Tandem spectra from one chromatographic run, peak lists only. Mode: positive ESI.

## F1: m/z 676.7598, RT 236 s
• 220.0560 | 23
• 233.0543 | 100
• 254.0463 | 30
• 295.0473 | 44
• 296.0494 | 37
• 347.2766 | 21
• 361.9798 | 30
• 422.9622 | 75
• 423.9698 | 24
• 424.9540 | 35

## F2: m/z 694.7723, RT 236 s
• 233.0511 | 47
• 295.0510 | 31
• 297.0305 | 26
• 315.0784 | 15
• 342.9616 | 24
• 381.4567 | 15
• 422.9565 | 100
• 423.9576 | 31
• 424.9478 | 29
• 508.8788 | 15

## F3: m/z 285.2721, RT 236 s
• 153.9917 | 57
• 172.1082 | 62
• 176.8271 | 64
• 176.9674 | 57
• 180.0868 | 55
• 184.1064 | 69
• 185.1222 | 53
• 191.0860 | 67
• 212.1477 | 100
• 255.1865 | 60

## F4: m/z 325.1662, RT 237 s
• 109.0445 | 97
• 143.0992 | 25
• 220.0737 | 31
• 227.0713 | 27
• 233.0797 | 29
• 234.0686 | 60
• 241.0947 | 35
• 247.0802 | 100
• 262.1056 | 65
• 263.1056 | 27

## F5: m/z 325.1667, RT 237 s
• 109.0451 | 87
• 166.0647 | 47
• 221.0632 | 46
• 222.0763 | 73
• 234.0715 | 56
• 235.0685 | 38
• 246.0729 | 100
• 247.0768 | 83
• 262.1048 | 93
• 325.1683 | 42

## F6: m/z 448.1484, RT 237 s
• 98.0946 | 20
• 164.0720 | 54
• 174.0689 | 33
• 176.0695 | 51
• 199.9993 | 25
• 219.1182 | 24
• 284.9570 | 28
• 285.0906 | 100
• 286.1002 | 24
• 287.0876 | 54

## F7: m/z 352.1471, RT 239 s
• 105.0332 | 30
• 106.0357 | 4
• 109.0454 | 7
• 149.0593 | 32
• 150.0629 | 5
• 159.0416 | 100
• 160.0447 | 10
• 187.0728 | 8
• 230.1153 | 16
• 231.1160 | 2

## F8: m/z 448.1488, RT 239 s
• 146.0597 | 51
• 176.0697 | 79
• 188.0069 | 24
• 201.9988 | 24
• 218.1154 | 46
• 219.1196 | 31
• 243.0394 | 25
• 285.0917 | 100
• 287.0887 | 68
• 448.1537 | 26

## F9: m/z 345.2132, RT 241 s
• 112.9221 | 24
• 129.1039 | 100
• 130.1060 | 26
• 137.0572 | 24
• 196.1652 | 25
• 199.1172 | 28
• 230.0612 | 24
• 230.1306 | 26
• 247.1776 | 35
• 296.9953 | 30

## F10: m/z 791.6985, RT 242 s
• 163.1795 | 16
• 289.9483 | 24
• 302.7512 | 15
• 358.8438 | 100
• 374.8753 | 14
• 387.8672 | 38
• 388.8802 | 14
• 433.8732 | 15
• 498.4888 | 14
• 532.7375 | 17

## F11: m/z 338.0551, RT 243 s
• 78.8816 | 19
• 109.0434 | 100
• 131.0725 | 16
• 185.0293 | 16
• 194.1131 | 17
• 229.0191 | 16
• 236.8975 | 17
• 254.0619 | 18
• 278.0905 | 26
• 279.0975 | 42

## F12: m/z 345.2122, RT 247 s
• 123.1146 | 30
• 129.1020 | 100
• 156.1006 | 40
• 164.9393 | 32
• 202.1052 | 63
• 223.0241 | 34
• 235.0721 | 36
• 248.8353 | 36
• 260.9091 | 37
• 272.1416 | 37

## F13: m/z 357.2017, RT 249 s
• 121.0653 | 76
• 147.0779 | 64
• 171.1146 | 65
• 187.1173 | 73
• 199.1099 | 63
• 210.1132 | 61
• 211.1085 | 97
• 236.1232 | 64
• 249.1370 | 61
• 253.1603 | 100

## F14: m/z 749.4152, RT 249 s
• 161.0957 | 47
• 185.0955 | 37
• 187.1104 | 26
• 211.1121 | 30
• 253.1583 | 41
• 280.1808 | 36
• 321.1841 | 26
• 339.1930 | 54
• 357.2062 | 100
• 358.2077 | 28

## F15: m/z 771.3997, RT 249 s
• 268.0790 | 4
• 311.1477 | 4
• 380.7376 | 3
• 385.3849 | 3
• 397.1969 | 100
• 398.1999 | 29
• 399.2061 | 8
• 415.2091 | 24
• 416.2069 | 6
• 451.1724 | 4

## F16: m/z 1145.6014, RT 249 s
• 339.1789 | 2
• 397.1985 | 100
• 398.2015 | 21
• 399.2052 | 6
• 415.2066 | 23
• 416.2073 | 9
• 768.3975 | 6
• 777.4141 | 3
• 777.9131 | 3
• 778.4138 | 4

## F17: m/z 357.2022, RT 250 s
• 121.0647 | 61
• 159.0837 | 49
• 161.0947 | 100
• 173.0975 | 42
• 185.0959 | 83
• 196.0890 | 46
• 210.1067 | 46
• 211.1099 | 81
• 223.1073 | 48
• 238.1329 | 40

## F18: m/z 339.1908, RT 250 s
• 107.0859 | 35
• 109.0446 | 50
• 141.0716 | 35
• 158.0719 | 51
• 161.0957 | 54
• 185.0991 | 100
• 203.0857 | 32
• 275.1342 | 32
• 280.1894 | 63
• 303.1912 | 32

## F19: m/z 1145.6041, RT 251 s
• 397.1984 | 100
• 398.2018 | 21
• 399.2000 | 4
• 415.2082 | 26
• 416.2110 | 7
• 768.3996 | 2
• 769.4038 | 3
• 771.4182 | 3
• 777.4052 | 4
• 777.9080 | 6

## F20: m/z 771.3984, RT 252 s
• 304.8918 | 6
• 324.6717 | 7
• 397.1983 | 100
• 397.2618 | 7
• 398.2019 | 31
• 398.9714 | 7
• 399.1985 | 11
• 415.2083 | 37
• 416.2067 | 8
• 521.1238 | 7

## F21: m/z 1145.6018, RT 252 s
• 226.9442 | 11
• 289.9172 | 12
• 397.1988 | 100
• 398.2037 | 29
• 398.3951 | 11
• 413.2217 | 13
• 417.2003 | 12
• 682.7474 | 15
• 742.9479 | 13
• 771.4208 | 20

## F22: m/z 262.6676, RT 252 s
• 125.0725 | 36
• 156.0735 | 46
• 163.1337 | 34
• 197.1131 | 40
• 198.9236 | 43
• 199.1182 | 37
• 213.1367 | 100
• 215.1412 | 42
• 224.0929 | 35
• 240.0849 | 61

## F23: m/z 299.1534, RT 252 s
• 98.0966 | 35
• 158.0865 | 34
• 161.1240 | 46
• 179.8759 | 42
• 181.0845 | 35
• 184.1115 | 38
• 197.1003 | 38
• 212.0590 | 100
• 229.1293 | 38
• 249.1152 | 38

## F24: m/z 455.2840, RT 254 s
• 146.0592 | 17
• 164.0706 | 20
• 165.0916 | 16
• 176.0703 | 53
• 191.9953 | 29
• 218.1171 | 22
• 289.0854 | 100
• 290.0883 | 50
• 452.1522 | 19
• 453.1553 | 17

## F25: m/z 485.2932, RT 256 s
• 118.0378 | 21
• 125.0701 | 22
• 135.0466 | 21
• 135.0790 | 19
• 150.0553 | 19
• 165.0903 | 100
• 195.0210 | 20
• 277.1387 | 22
• 290.1914 | 30
• 485.2941 | 30

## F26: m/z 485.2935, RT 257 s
• 134.0726 | 18
• 150.0687 | 32
• 165.0903 | 100
• 166.0944 | 17
• 167.0656 | 17
• 168.0776 | 14
• 290.1768 | 27
• 298.3202 | 14
• 333.2171 | 65
• 485.2916 | 18

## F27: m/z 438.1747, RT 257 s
• 100.0756 | 17
• 106.0890 | 13
• 141.1373 | 17
• 143.1182 | 100
• 171.1475 | 59
• 172.1546 | 19
• 280.0347 | 26
• 281.0471 | 23
• 308.0734 | 30
• 438.1799 | 37

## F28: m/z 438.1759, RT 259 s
• 97.0736 | 13
• 98.0844 | 23
• 98.0899 | 13
• 100.0769 | 30
• 143.1179 | 100
• 171.1494 | 61
• 248.0653 | 35
• 280.0393 | 62
• 281.0451 | 14
• 308.0683 | 19

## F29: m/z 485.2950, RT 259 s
• 87.0592 | 15
• 107.0543 | 13
• 150.0669 | 34
• 165.0899 | 100
• 166.0995 | 35
• 181.0917 | 16
• 290.1705 | 21
• 291.1648 | 17
• 332.2787 | 13
• 333.2142 | 12

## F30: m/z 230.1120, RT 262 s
• 93.8886 | 18
• 136.9521 | 18
• 139.0330 | 22
• 152.9460 | 16
• 159.0390 | 100
• 160.0442 | 17
• 166.0007 | 21
• 171.1040 | 14
• 195.9029 | 18
• 216.9927 | 13

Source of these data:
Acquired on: maXis
Preparation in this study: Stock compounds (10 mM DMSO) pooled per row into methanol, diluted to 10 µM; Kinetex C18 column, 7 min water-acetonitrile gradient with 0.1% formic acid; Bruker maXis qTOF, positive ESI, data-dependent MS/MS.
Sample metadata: extract: methanol; dose: 10 µM; run type: standard
Study: NIH Pharmacologically Active Library
Repository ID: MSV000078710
